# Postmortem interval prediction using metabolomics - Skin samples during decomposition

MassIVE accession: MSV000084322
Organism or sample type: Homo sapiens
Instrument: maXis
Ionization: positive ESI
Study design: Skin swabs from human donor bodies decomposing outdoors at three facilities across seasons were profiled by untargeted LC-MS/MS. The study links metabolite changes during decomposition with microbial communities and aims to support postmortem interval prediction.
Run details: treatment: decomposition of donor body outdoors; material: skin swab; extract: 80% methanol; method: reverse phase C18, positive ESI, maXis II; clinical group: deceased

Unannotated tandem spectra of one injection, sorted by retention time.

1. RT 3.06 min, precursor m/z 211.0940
peak 89.053 / 18
peak 89.064 / 15
peak 104.054 / 16
peak 105.010 / 14
peak 105.033 / 115
peak 142.167 / 16
peak 149.023 / 19
peak 149.057 / 299
peak 149.140 / 7
peak 150.061 / 48
peak 153.093 / 10
peak 162.012 / 17
peak 163.041 / 10
peak 164.103 / 12
peak 168.110 / 12
peak 168.952 / 12
peak 178.063 / 17
peak 178.992 / 20
peak 193.090 / 14
peak 196.999 / 7
peak 200.070 / 17
peak 211.093 / 1000

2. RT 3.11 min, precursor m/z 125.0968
peak 84.960 / 1000
peak 96.052 / 786

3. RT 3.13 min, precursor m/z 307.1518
peak 95.061 / 33
peak 100.041 / 16
peak 119.088 / 32
peak 121.065 / 25
peak 149.056 / 22
peak 159.004 / 31
peak 160.939 / 29
peak 171.111 / 28
peak 173.125 / 30
peak 181.080 / 32
peak 187.068 / 26
peak 200.106 / 33
peak 210.157 / 28
peak 211.122 / 37
peak 219.098 / 41
peak 254.182 / 33
peak 265.094 / 30
peak 267.059 / 16
peak 289.113 / 20
peak 290.112 / 32
peak 290.157 / 16
peak 290.197 / 25
peak 291.190 / 18
peak 305.131 / 51
peak 305.167 / 23
peak 305.217 / 42
peak 307.150 / 1000

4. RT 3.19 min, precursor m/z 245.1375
peak 93.055 / 44
peak 97.065 / 53
peak 99.037 / 34
peak 105.037 / 39
peak 111.046 / 60
peak 111.084 / 53
peak 125.046 / 56
peak 135.099 / 43
peak 149.052 / 42
peak 152.126 / 59
peak 153.045 / 46
peak 163.109 / 97
peak 167.115 / 52
peak 173.098 / 62
peak 173.121 / 51
peak 179.079 / 67
peak 181.111 / 55
peak 183.097 / 42
peak 189.091 / 43
peak 203.030 / 62
peak 204.012 / 65
peak 209.143 / 82
peak 214.987 / 46
peak 227.123 / 79
peak 228.094 / 55
peak 228.163 / 45
peak 229.145 / 35
peak 245.135 / 1000

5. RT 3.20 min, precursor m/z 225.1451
peak 99.042 / 84
peak 100.044 / 108
peak 105.033 / 97
peak 109.107 / 94
peak 127.103 / 103
peak 135.124 / 64
peak 139.074 / 82
peak 141.023 / 112
peak 151.112 / 48
peak 155.058 / 103
peak 161.094 / 93
peak 167.068 / 34
peak 167.135 / 76
peak 167.207 / 27
peak 168.051 / 52
peak 178.867 / 103
peak 179.114 / 112
peak 181.040 / 55
peak 191.099 / 79
peak 192.100 / 79
peak 207.053 / 60
peak 207.101 / 45
peak 207.134 / 153
peak 208.126 / 193
peak 209.115 / 76
peak 209.143 / 103
peak 209.167 / 70
peak 225.143 / 1000

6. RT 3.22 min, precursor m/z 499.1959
peak 107.051 / 59
peak 123.027 / 41
peak 160.991 / 47
peak 181.029 / 62
peak 181.048 / 89
peak 182.053 / 50
peak 185.112 / 59
peak 203.048 / 39
peak 219.088 / 37
peak 233.013 / 57
peak 243.078 / 57
peak 251.162 / 62
peak 259.069 / 49
peak 261.099 / 41
peak 265.179 / 54
peak 283.108 / 46
peak 285.065 / 39
peak 291.129 / 40
peak 312.130 / 52
peak 315.083 / 37
peak 330.148 / 47
peak 337.093 / 275
peak 338.108 / 258
peak 338.651 / 55
peak 353.124 / 44
peak 385.181 / 39
peak 497.234 / 106
peak 499.196 / 1000

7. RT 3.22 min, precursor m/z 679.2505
peak 335.174 / 25
peak 337.102 / 513
peak 338.106 / 94
peak 339.085 / 23
peak 351.178 / 37
peak 365.135 / 1000
peak 366.071 / 27
peak 366.136 / 245
peak 367.142 / 27
peak 367.189 / 23

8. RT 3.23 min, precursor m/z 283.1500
peak 95.047 / 85
peak 95.082 / 101
peak 97.059 / 135
peak 98.984 / 70
peak 105.029 / 95
peak 121.026 / 92
peak 133.071 / 78
peak 151.138 / 75
peak 155.085 / 80
peak 167.149 / 70
peak 177.141 / 91
peak 177.168 / 71
peak 178.997 / 98
peak 219.017 / 78
peak 227.018 / 82
peak 227.064 / 81
peak 242.051 / 77
peak 251.092 / 73
peak 253.090 / 81
peak 259.084 / 71
peak 265.141 / 120
peak 265.252 / 108
peak 266.149 / 68
peak 267.062 / 91
peak 267.106 / 75
peak 267.162 / 95
peak 281.127 / 68
peak 283.150 / 1000

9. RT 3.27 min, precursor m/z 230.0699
peak 101.026 / 56
peak 104.997 / 47
peak 105.035 / 1000
peak 106.033 / 111
peak 106.059 / 61
peak 119.008 / 43
peak 149.033 / 38
peak 149.061 / 356
peak 150.055 / 168
peak 151.062 / 41
peak 160.987 / 227
peak 163.026 / 88
peak 169.089 / 53
peak 179.004 / 205
peak 181.039 / 101
peak 183.048 / 47
peak 197.010 / 357
peak 207.059 / 87
peak 211.093 / 52
peak 211.128 / 87
peak 211.175 / 53
peak 212.101 / 252
peak 213.094 / 55
peak 215.018 / 308
peak 217.026 / 38
peak 225.051 / 74
peak 225.894 / 44
peak 230.069 / 621

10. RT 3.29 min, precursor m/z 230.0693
peak 100.993 / 77
peak 101.991 / 80
peak 105.034 / 1000
peak 106.040 / 178
peak 119.080 / 77
peak 149.062 / 220
peak 150.060 / 392
peak 155.029 / 70
peak 160.960 / 74
peak 160.986 / 145
peak 163.010 / 82
peak 165.130 / 60
peak 177.142 / 70
peak 178.128 / 70
peak 181.039 / 136
peak 191.044 / 68
peak 196.979 / 87
peak 197.010 / 257
peak 207.061 / 131
peak 211.133 / 72
peak 211.162 / 82
peak 212.013 / 65
peak 212.101 / 375
peak 213.105 / 77
peak 214.992 / 141
peak 215.015 / 274
peak 225.065 / 126
peak 230.069 / 618

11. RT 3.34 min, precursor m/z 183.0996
peak 81.073 / 99
peak 101.055 / 93
peak 107.040 / 65
peak 109.055 / 106
peak 109.104 / 135
peak 137.089 / 87
peak 137.132 / 95
peak 139.149 / 120
peak 143.083 / 87
peak 146.095 / 118
peak 155.090 / 70
peak 155.112 / 85
peak 155.149 / 131
peak 159.919 / 89
peak 159.971 / 218
peak 161.101 / 135
peak 164.077 / 133
peak 165.085 / 66
peak 167.143 / 99
peak 170.057 / 55
peak 183.099 / 1000

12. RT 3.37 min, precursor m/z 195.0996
peak 107.086 / 71
peak 163.067 / 101
peak 177.124 / 86
peak 195.099 / 1000

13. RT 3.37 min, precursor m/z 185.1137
peak 125.086 / 48
peak 127.034 / 56
peak 136.076 / 100
peak 145.102 / 86
peak 160.971 / 49
peak 161.098 / 42
peak 163.116 / 131
peak 170.054 / 65
peak 181.079 / 22
peak 185.114 / 1000

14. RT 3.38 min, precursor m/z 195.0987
peak 95.080 / 91
peak 123.069 / 273
peak 131.082 / 120
peak 133.103 / 158
peak 134.848 / 155
peak 173.041 / 214
peak 177.124 / 147
peak 192.025 / 117
peak 195.097 / 1000

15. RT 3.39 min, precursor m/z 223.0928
peak 85.983 / 66
peak 129.054 / 116
peak 131.060 / 104
peak 163.107 / 44
peak 165.091 / 118
peak 181.113 / 201
peak 182.126 / 106
peak 191.038 / 78
peak 201.046 / 102
peak 205.128 / 76
peak 207.067 / 72
peak 207.144 / 125
peak 213.080 / 99
peak 223.090 / 1000

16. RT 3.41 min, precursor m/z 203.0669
peak 105.039 / 83
peak 117.093 / 110
peak 161.978 / 47
peak 167.107 / 116
peak 178.974 / 95
peak 184.107 / 107
peak 203.065 / 1000

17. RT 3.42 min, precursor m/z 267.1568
peak 99.078 / 46
peak 105.039 / 75
peak 121.101 / 72
peak 123.065 / 52
peak 141.083 / 76
peak 143.116 / 76
peak 145.051 / 60
peak 150.944 / 53
peak 173.138 / 56
peak 177.157 / 43
peak 195.107 / 75
peak 197.102 / 76
peak 198.077 / 51
peak 207.090 / 73
peak 208.042 / 72
peak 211.050 / 55
peak 221.019 / 43
peak 221.070 / 57
peak 225.037 / 45
peak 233.161 / 45
peak 240.998 / 76
peak 245.037 / 62
peak 247.100 / 47
peak 249.090 / 47
peak 249.107 / 51
peak 249.141 / 94
peak 265.119 / 47
peak 267.154 / 1000

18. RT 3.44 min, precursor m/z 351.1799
peak 81.033 / 207
peak 163.079 / 164
peak 179.106 / 111
peak 203.129 / 175
peak 223.115 / 130
peak 251.084 / 133
peak 270.107 / 135
peak 271.151 / 125
peak 275.194 / 284
peak 281.108 / 133
peak 285.074 / 127
peak 296.038 / 122
peak 297.129 / 204
peak 300.184 / 146
peak 301.101 / 127
peak 306.217 / 114
peak 307.143 / 119
peak 313.204 / 151
peak 314.211 / 127
peak 332.203 / 135
peak 333.184 / 119
peak 334.191 / 162
peak 335.180 / 225
peak 345.079 / 127
peak 349.078 / 199
peak 349.129 / 348
peak 349.189 / 1000
peak 349.251 / 135

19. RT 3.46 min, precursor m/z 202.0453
peak 93.070 / 746
peak 123.044 / 373
peak 162.008 / 254
peak 165.127 / 552
peak 167.108 / 716
peak 178.997 / 388
peak 183.098 / 880
peak 185.025 / 1000

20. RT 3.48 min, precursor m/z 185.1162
peak 91.055 / 80
peak 95.088 / 57
peak 96.094 / 56
peak 97.066 / 83
peak 107.088 / 118
peak 111.112 / 90
peak 121.093 / 99
peak 121.106 / 102
peak 122.110 / 65
peak 139.113 / 201
peak 141.120 / 107
peak 149.090 / 53
peak 161.071 / 55
peak 163.021 / 71
peak 167.038 / 81
peak 167.104 / 62
peak 185.115 / 1000

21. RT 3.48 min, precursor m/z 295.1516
peak 113.087 / 131
peak 134.091 / 117
peak 151.092 / 119
peak 152.107 / 129
peak 163.081 / 124
peak 164.082 / 167
peak 169.106 / 102
peak 173.084 / 129
peak 177.130 / 109
peak 177.147 / 157
peak 179.143 / 164
peak 197.078 / 107
peak 197.133 / 155
peak 199.184 / 145
peak 223.130 / 262
peak 239.146 / 112
peak 251.155 / 112
peak 261.140 / 131
peak 273.061 / 157
peak 276.202 / 133
peak 276.230 / 126
peak 277.219 / 255
peak 279.234 / 136
peak 293.129 / 102
peak 293.155 / 198
peak 293.179 / 224
peak 293.204 / 319
peak 295.150 / 1000

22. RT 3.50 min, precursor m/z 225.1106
peak 105.037 / 436
peak 111.080 / 481
peak 115.043 / 421
peak 121.027 / 729
peak 123.082 / 278
peak 123.116 / 413
peak 129.084 / 459
peak 133.072 / 429
peak 139.077 / 429
peak 145.032 / 436
peak 151.117 / 812
peak 161.092 / 624
peak 165.130 / 286
peak 169.131 / 451
peak 173.129 / 316
peak 179.116 / 504
peak 180.105 / 338
peak 189.072 / 602
peak 189.090 / 729
peak 190.082 / 316
peak 197.122 / 805
peak 199.059 / 444
peak 205.046 / 369
peak 207.086 / 316
peak 207.138 / 1000
peak 209.159 / 639
peak 222.084 / 556
peak 223.079 / 504

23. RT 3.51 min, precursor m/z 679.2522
peak 181.050 / 23
peak 243.104 / 37
peak 265.122 / 31
peak 337.041 / 37
peak 337.103 / 451
peak 338.101 / 92
peak 339.115 / 36
peak 339.144 / 22
peak 363.181 / 40
peak 365.135 / 1000
peak 366.135 / 136
peak 367.140 / 31

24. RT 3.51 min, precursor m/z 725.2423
peak 119.092 / 119
peak 123.054 / 123
peak 179.056 / 111
peak 182.083 / 119
peak 183.123 / 132
peak 185.989 / 143
peak 193.121 / 109
peak 209.118 / 175
peak 229.132 / 104
peak 247.097 / 126
peak 250.106 / 138
peak 265.068 / 121
peak 325.119 / 138
peak 337.104 / 300
peak 351.230 / 119
peak 365.140 / 172
peak 369.226 / 200
peak 370.226 / 111
peak 377.178 / 160
peak 381.114 / 106
peak 383.184 / 172
peak 409.209 / 138
peak 411.109 / 128
peak 412.203 / 111
peak 422.102 / 125
peak 459.264 / 113
peak 516.203 / 132
peak 725.247 / 1000

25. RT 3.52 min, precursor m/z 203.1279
peak 85.031 / 505
peak 97.085 / 542
peak 98.102 / 449
peak 111.078 / 430
peak 111.111 / 738
peak 114.107 / 552
peak 139.109 / 467
peak 154.098 / 458
peak 167.916 / 178
peak 169.111 / 365
peak 169.130 / 617
peak 185.097 / 523
peak 185.120 / 1000
peak 186.069 / 878
peak 187.095 / 701
peak 187.119 / 327

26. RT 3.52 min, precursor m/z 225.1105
peak 95.052 / 119
peak 97.051 / 99
peak 99.025 / 174
peak 104.987 / 99
peak 109.105 / 221
peak 149.015 / 95
peak 150.054 / 97
peak 153.096 / 93
peak 160.978 / 113
peak 163.079 / 30
peak 181.158 / 87
peak 183.105 / 71
peak 191.135 / 154
peak 195.011 / 93
peak 199.029 / 79
peak 207.139 / 63
peak 209.098 / 111
peak 209.134 / 75
peak 223.023 / 134
peak 223.214 / 97
peak 225.109 / 1000

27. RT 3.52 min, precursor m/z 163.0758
peak 101.084 / 107
peak 105.036 / 508
peak 107.071 / 105
peak 122.093 / 85
peak 145.063 / 256
peak 153.009 / 46
peak 159.899 / 36
peak 163.073 / 1000

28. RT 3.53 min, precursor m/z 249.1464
peak 83.094 / 15
peak 113.053 / 51
peak 125.135 / 39
peak 129.053 / 44
peak 129.095 / 40
peak 137.085 / 35
peak 164.938 / 31
peak 185.127 / 42
peak 189.140 / 41
peak 190.052 / 25
peak 198.005 / 51
peak 207.144 / 56
peak 209.099 / 33
peak 213.151 / 42
peak 229.075 / 32
peak 231.082 / 33
peak 232.138 / 53
peak 249.142 / 1000

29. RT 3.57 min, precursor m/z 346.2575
peak 105.036 / 79
peak 113.093 / 117
peak 150.057 / 42
peak 159.066 / 40
peak 160.137 / 83
peak 163.071 / 135
peak 164.021 / 40
peak 164.079 / 149
peak 170.120 / 40
peak 173.118 / 140
peak 174.118 / 42
peak 185.112 / 55
peak 193.111 / 52
peak 196.133 / 99
peak 197.126 / 47
peak 211.117 / 59
peak 213.145 / 46
peak 214.148 / 42
peak 227.108 / 42
peak 230.173 / 44
peak 232.157 / 66
peak 245.063 / 42
peak 309.214 / 49
peak 311.209 / 46
peak 327.174 / 56
peak 328.240 / 178
peak 329.211 / 74
peak 346.253 / 1000

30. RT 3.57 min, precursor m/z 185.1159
peak 83.080 / 53
peak 85.030 / 202
peak 86.036 / 81
peak 91.985 / 24
peak 96.081 / 58
peak 97.063 / 66
peak 97.092 / 89
peak 123.127 / 98
peak 129.960 / 56
peak 135.079 / 73
peak 139.117 / 91
peak 142.915 / 85
peak 143.116 / 104
peak 145.107 / 51
peak 150.101 / 108
peak 162.082 / 56
peak 167.074 / 164
peak 167.117 / 45
peak 181.129 / 106
peak 185.112 / 1000
